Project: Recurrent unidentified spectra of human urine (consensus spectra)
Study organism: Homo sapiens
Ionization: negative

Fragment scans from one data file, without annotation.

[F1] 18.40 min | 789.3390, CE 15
383.1534 999
405.1768 22
427.1579 11

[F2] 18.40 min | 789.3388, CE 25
383.1535 999
405.1771 14
427.1596 13

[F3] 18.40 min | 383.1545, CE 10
113.0243 420
175.0249 381
193.0356 999
194.0389 310

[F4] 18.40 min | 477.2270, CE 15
113.0243 32
175.0250 25
192.9286 9
193.0353 8
301.0720 19
321.1614 9
341.1590 5
408.8721 7
431.1282 10
477.2261 999

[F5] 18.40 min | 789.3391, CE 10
383.1535 999
405.1768 29
427.1597 12

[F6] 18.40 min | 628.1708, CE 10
230.0119 999
231.0154 58

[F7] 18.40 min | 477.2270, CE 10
113.0241 10
175.0246 12
192.9285 5
301.0720 5
408.8730 5
431.1283 6
477.2261 999

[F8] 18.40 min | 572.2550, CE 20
96.9598 14
113.0239 5
572.2536 999

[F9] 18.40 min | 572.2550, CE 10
572.2537 999

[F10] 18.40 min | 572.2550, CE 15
572.2537 999

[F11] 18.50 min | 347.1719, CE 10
347.1713 999
347.2053 16

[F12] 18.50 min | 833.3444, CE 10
405.1764 53
427.1584 999
428.1616 11

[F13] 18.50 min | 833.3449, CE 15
383.1527 19
405.1771 41
427.1587 999

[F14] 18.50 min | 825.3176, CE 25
113.0237 59
154.9955 46
175.0242 33
193.0349 31
223.0947 24
225.1104 92
327.1057 76
383.1686 371
405.1766 54
427.1584 999

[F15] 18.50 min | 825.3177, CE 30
113.0236 135
154.9954 284
183.1020 117
205.0840 86
215.0166 84
223.0946 183
225.1102 506
327.1057 258
383.1684 809
427.1584 999

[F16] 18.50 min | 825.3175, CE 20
113.0236 20
175.0240 18
193.0345 13
383.1686 106
397.1502 14
405.1765 47
427.1583 999
428.1613 25

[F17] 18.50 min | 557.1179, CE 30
113.0242 50
323.0816 58
339.1125 35
341.0920 51
399.1336 80
403.1052 30
425.1128 28
443.1238 999
465.1056 34
511.1119 49

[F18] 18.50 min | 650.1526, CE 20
113.0230 14
175.0235 14
230.0117 999
231.0152 56
251.9935 11
386.0158 13
397.1494 13
428.0259 30
650.1511 32

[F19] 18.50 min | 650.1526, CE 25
113.0230 24
150.0547 18
175.0234 15
230.0117 999
231.0152 55
251.9938 11

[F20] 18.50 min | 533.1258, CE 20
112.9847 229
113.0235 319
175.0240 280
193.0346 309
215.0166 93
289.1053 398
397.1499 739
419.1326 266
465.1377 999
466.1410 83

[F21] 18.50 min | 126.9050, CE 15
55.0300 14
82.9457 5
82.9893 16
83.0498 6
85.0292 8
98.0357 8
99.0085 8
99.0447 6
114.9515 16
126.9048 999

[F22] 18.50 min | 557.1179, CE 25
113.0241 34
175.0246 17
267.1217 34
399.1349 19
403.1053 36
443.1239 999
465.1058 64
489.0863 16
489.1297 42
511.1112 232

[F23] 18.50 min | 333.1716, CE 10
305.9000 6
333.1712 999

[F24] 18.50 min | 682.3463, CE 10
193.0353 12
397.1507 999
437.1822 27

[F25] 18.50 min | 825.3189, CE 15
383.1698 12
397.1507 12
405.1771 56
427.1589 999

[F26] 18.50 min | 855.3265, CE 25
113.0243 25
175.0245 12
193.0352 14
229.1444 11
361.1871 66
383.1695 43
387.1665 28
405.1768 999
427.1585 153
443.1234 14

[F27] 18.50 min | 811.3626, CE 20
113.0239 10
383.1529 232
405.1767 999
427.1586 168

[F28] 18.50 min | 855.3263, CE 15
405.1767 999
427.1587 102

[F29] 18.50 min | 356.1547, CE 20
113.0244 9
356.1541 999

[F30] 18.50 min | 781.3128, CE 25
96.9597 14
113.0243 53
175.0249 31
193.0355 52
361.1507 15
383.1536 999

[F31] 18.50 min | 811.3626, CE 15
383.1538 57
405.1767 999
427.1589 78

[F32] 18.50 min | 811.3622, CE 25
113.0242 37
175.0245 13
193.0349 14
361.1873 54
383.1523 307
387.1666 24
405.1767 999
427.1587 147

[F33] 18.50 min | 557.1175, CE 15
175.0242 15
443.1236 100
489.1290 160
511.1111 999
557.1177 30

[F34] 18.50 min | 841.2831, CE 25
113.0243 21
175.0249 17
323.0814 16
341.0918 20
399.1346 32
425.1133 115
443.1239 999
499.1137 88
619.1544 15
665.2502 20

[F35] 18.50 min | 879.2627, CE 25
216.9667 281
242.9825 420
244.9617 603
305.0711 318
319.0867 388
331.0867 999
333.0660 954
373.0971 431
481.1915 321
527.1966 291

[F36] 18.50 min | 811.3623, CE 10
405.1768 999
427.1586 40

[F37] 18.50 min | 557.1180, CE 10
489.1305 60
511.1113 999
557.1168 316

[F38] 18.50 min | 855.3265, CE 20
383.1701 11
405.1767 999
427.1586 140

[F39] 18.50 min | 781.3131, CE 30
85.0290 11
96.9600 42
113.0243 68
175.0249 25
193.0354 53
329.0703 13
361.1503 11
361.1877 11
383.1537 999

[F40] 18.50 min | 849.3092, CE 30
113.0240 74
323.0815 119
339.1127 64
341.0922 80
361.1870 108
387.1655 55
399.1341 183
405.1767 533
425.1135 97
443.1238 999

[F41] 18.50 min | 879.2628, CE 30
170.9611 244
216.9669 200
242.9825 230
244.9619 388
305.0711 365
319.0866 339
331.0867 838
333.0659 999
373.0972 472
481.1912 366

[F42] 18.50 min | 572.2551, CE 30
96.9600 381
113.0240 15
572.2537 999

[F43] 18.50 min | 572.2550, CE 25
96.9600 85
113.0241 11
572.2537 999

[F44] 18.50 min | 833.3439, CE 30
154.9954 219
183.1019 92
205.0839 70
215.0166 58
223.0946 143
225.1102 407
327.1056 226
383.1691 528
405.1763 76
427.1582 999

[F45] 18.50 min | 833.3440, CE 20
383.1693 41
405.1764 48
427.1581 999
428.1613 19

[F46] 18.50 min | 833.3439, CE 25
113.0233 18
154.9952 31
223.0945 20
225.1102 72
327.1057 59
383.1690 293
405.1762 59
427.1581 999
428.1609 22
443.1232 21

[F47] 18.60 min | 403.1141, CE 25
71.0128 15
75.0078 28
85.0285 16
113.0235 55
175.0239 11
227.1283 10
345.1550 999
346.1585 150
367.1392 13
403.1138 238

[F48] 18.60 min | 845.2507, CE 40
85.0292 10
113.0243 25
189.0921 16
191.1077 12
229.0847 21
231.1004 626
257.0797 999
271.0953 10
275.0908 17

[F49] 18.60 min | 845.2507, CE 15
175.0247 14
257.0797 34
411.1299 45
433.1118 999

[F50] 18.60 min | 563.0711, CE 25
113.0243 69
319.0502 999
333.0658 259
345.0659 86
355.0478 200
387.0765 43
409.0584 226
449.0769 595
495.0825 313
495.2233 91

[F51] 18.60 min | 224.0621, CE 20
96.9600 125
178.0510 7
224.0619 999

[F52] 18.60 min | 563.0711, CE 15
319.0502 126
355.0479 145
387.0376 168
409.0584 257
449.0769 77
457.0433 63
471.0587 110
495.0825 999
517.0640 54
563.0702 149

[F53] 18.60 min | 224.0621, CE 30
96.9600 999
126.9049 28
224.0618 258

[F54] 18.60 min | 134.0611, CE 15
56.0140 13
134.0610 999

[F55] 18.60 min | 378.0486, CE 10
79.9572 53
113.0240 10
174.9560 39
237.9943 999
242.9437 83
310.9311 27
317.1760 11
378.0475 547

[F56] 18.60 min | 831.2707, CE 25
113.0237 64
133.0131 15
175.0241 42
193.0346 14
231.0997 20
257.0791 999
317.0877 11
411.2018 31
433.1113 576
434.1140 11

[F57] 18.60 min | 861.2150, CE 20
273.0532 94
333.0654 353
345.0652 96
347.0446 90
405.1766 153
449.0769 999
467.0870 221
509.1492 900
625.1088 157
685.1813 340

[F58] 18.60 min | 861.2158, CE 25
273.0538 135
333.0659 674
345.0659 229
347.0451 119
387.0767 108
405.1766 61
431.0663 66
449.0770 875
467.0874 82
509.1496 999

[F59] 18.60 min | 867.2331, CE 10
113.0243 58
175.0248 108
411.1299 999
433.1119 401
631.1283 11

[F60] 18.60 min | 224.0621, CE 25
96.9600 999
126.9049 15
134.0610 14
178.0510 18
224.0618 862
